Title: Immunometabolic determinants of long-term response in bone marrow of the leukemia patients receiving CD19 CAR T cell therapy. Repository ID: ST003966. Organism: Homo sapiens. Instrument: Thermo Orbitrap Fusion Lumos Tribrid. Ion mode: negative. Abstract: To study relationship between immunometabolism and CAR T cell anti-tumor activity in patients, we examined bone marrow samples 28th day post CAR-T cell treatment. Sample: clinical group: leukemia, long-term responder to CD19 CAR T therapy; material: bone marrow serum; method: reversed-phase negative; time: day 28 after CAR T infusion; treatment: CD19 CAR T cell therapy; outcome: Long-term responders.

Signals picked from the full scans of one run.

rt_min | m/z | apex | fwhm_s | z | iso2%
10.01 | 148.9390 | 3.6e5 | 65 | - | -
10.01 | 606.3034 | 3.3e5 | 3 | - | -
10.01 | 775.5975 | 3.0e5 | 32 | - | -
10.01 | 270.9813 | 2.8e5 | 34 | - | -
10.01 | 621.0375 | 2.6e5 | 8 | - | -
10.01 | 423.0271 | 2.6e5 | 13 | - | -
10.01 | 595.0406 | 2.3e5 | 9 | - | -
10.02 | 325.2386 | 5.6e5 | 10 | - | -
10.02 | 372.1428 | 5.2e5 | 43 | - | -
10.02 | 567.0080 | 2.8e5 | 15 | - | -
10.02 | 457.1543 | 2.4e5 | 5 | - | -
10.02 | 206.9883 | 2.0e5 | 8 | - | -
10.03 | 375.0259 | 2.4e5 | 11 | - | -
10.04 | 680.3188 | 6.7e5 | 3 | - | -
10.04 | 521.3486 | 2.6e5 | 4 | - | -
10.05 | 452.2788 | 7.8e5 | 3 | - | -
10.05 | 761.2622 | 2.9e5 | 2 | - | -
10.05 | 619.0210 | 2.4e5 | 12 | - | -
10.06 | 481.3538 | 7.9e5 | 3 | - | -
10.06 | 251.0958 | 6.9e5 | 10 | - | -
10.06 | 744.5536 | 6.7e5 | 54 | - | -
10.06 | 483.3693 | 5.2e5 | 4 | - | -
10.06 | 341.1970 | 4.8e5 | 2 | - | -
10.06 | 874.4909 | 4.2e5 | 60 | - | -
10.06 | 825.5485 | 3.1e5 | 36 | - | -
10.06 | 649.0313 | 3.0e5 | 4 | - | -
10.06 | 769.5582 | 2.5e5 | 8 | - | -
10.06 | 441.0367 | 2.2e5 | 12 | - | -
10.07 | 102.9335 | 6.4e5 | 89 | - | -
10.07 | 178.2951 | 6.1e5 | 16 | - | -
10.07 | 747.5634 | 5.4e5 | 63 | - | -
10.07 | 194.9243 | 4.9e5 | 90 | - | -
10.07 | 855.6599 | 2.6e5 | 7 | - | -
10.08 | 453.3225 | 3.3e5 | 5 | - | -
10.08 | 548.9988 | 2.6e5 | 5 | - | -
10.08 | 412.9868 | 2.4e5 | 6 | - | -
10.09 | 285.1260 | 4.6e5 | 14 | - | -
10.09 | 477.3225 | 2.8e5 | 5 | - | -
10.09 | 536.9989 | 2.4e5 | 13 | - | -
10.10 | 502.2943 | 1.2e6 | 3 | - | -
10.10 | 364.9857 | 3.0e5 | 11 | - | -
10.10 | 605.0252 | 2.7e5 | 6 | - | -
10.10 | 231.0055 | 2.6e5 | 23 | - | -
10.10 | 121.0444 | 2.5e5 | 9 | - | -
10.10 | 243.0058 | 2.5e5 | 8 | - | -
10.10 | 328.9039 | 2.3e5 | 5 | - | -
10.11 | 806.5825 | 9.0e5 | 74 | - | -
10.11 | 812.5814 | 6.1e5 | 65 | - | -
10.11 | 776.5456 | 4.1e5 | 79 | - | -
10.11 | 433.2961 | 2.8e5 | 4 | - | -
10.11 | 260.9162 | 2.7e5 | 21 | - | -
10.11 | 363.0260 | 2.5e5 | 10 | - | -
10.11 | 470.9895 | 2.2e5 | 10 | - | -
10.12 | 832.5993 | 1.1e6 | 76 | 1 | -
10.12 | 319.2645 | 8.6e5 | 3 | - | -
10.12 | 851.5640 | 4.3e5 | 55 | - | -
10.12 | 505.3131 | 4.1e5 | 3 | - | -
10.12 | 952.4952 | 3.4e5 | 42 | 1 | -
10.12 | 771.5717 | 3.2e5 | 30 | - | -
10.12 | 164.9968 | 2.1e5 | 4 | - | -
10.13 | 526.2942 | 1.2e6 | 2 | - | -
10.13 | 363.2542 | 7.9e5 | 3 | - | -
10.13 | 661.0316 | 2.7e5 | 3 | - | -
10.15 | 656.3190 | 7.1e5 | 5 | 1 | -
10.15 | 578.3022 | 6.4e5 | 4 | - | -
10.15 | 660.2620 | 4.8e5 | 4 | - | -
10.15 | 366.9831 | 2.2e5 | 5 | - | -
10.16 | 736.2622 | 5.0e5 | 4 | - | -
10.16 | 737.2617 | 4.8e5 | 4 | 1 | -
10.16 | 627.0286 | 2.3e5 | 5 | - | -
10.17 | 743.5431 | 7.2e5 | 59 | - | -
10.17 | 435.3121 | 2.8e5 | 5 | - | -
10.17 | 433.0298 | 2.8e5 | 20 | - | -
10.17 | 410.9899 | 2.7e5 | 24 | - | -
10.17 | 186.9988 | 2.4e5 | 13 | - | -
10.17 | 503.0340 | 2.3e5 | 9 | - | -
10.17 | 609.0176 | 2.3e5 | 8 | - | -
10.17 | 526.9958 | 2.2e5 | 4 | - | -
10.17 | 216.9895 | 2.2e5 | 3 | - | -
10.18 | 838.5968 | 6.6e5 | 83 | - | -
10.18 | 770.5701 | 4.7e5 | 44 | - | -
10.18 | 950.4916 | 3.4e5 | 27 | - | -
10.18 | 581.0049 | 2.4e5 | 3 | - | -
10.18 | 609.0385 | 2.2e5 | 5 | - | -
10.18 | 325.1845 | 2.0e5 | 5 | - | -
10.19 | 342.8551 | 8.7e5 | 58 | - | -
10.19 | 319.0192 | 2.5e5 | 4 | - | -
10.19 | 345.8342 | 2.5e5 | 8 | - | -
10.19 | 855.6594 | 2.5e5 | 12 | - | -
10.19 | 343.1400 | 2.0e5 | 2 | - | -
10.20 | 520.2659 | 8.3e5 | 3 | - | -
10.20 | 327.2543 | 7.4e5 | 2 | - | -
10.20 | 555.2022 | 5.5e5 | 2 | - | -
10.20 | 552.2043 | 4.2e5 | 2 | - | -
10.20 | 173.9261 | 2.2e5 | 3 | - | -
10.20 | 145.9236 | 2.1e5 | 6 | - | -
10.21 | 813.5852 | 2.7e5 | 44 | - | -
10.21 | 631.0207 | 1.9e5 | 5 | - | -
10.22 | 178.2982 | 6.6e5 | 9 | - | -
10.22 | 833.6038 | 2.1e5 | 5 | - | -
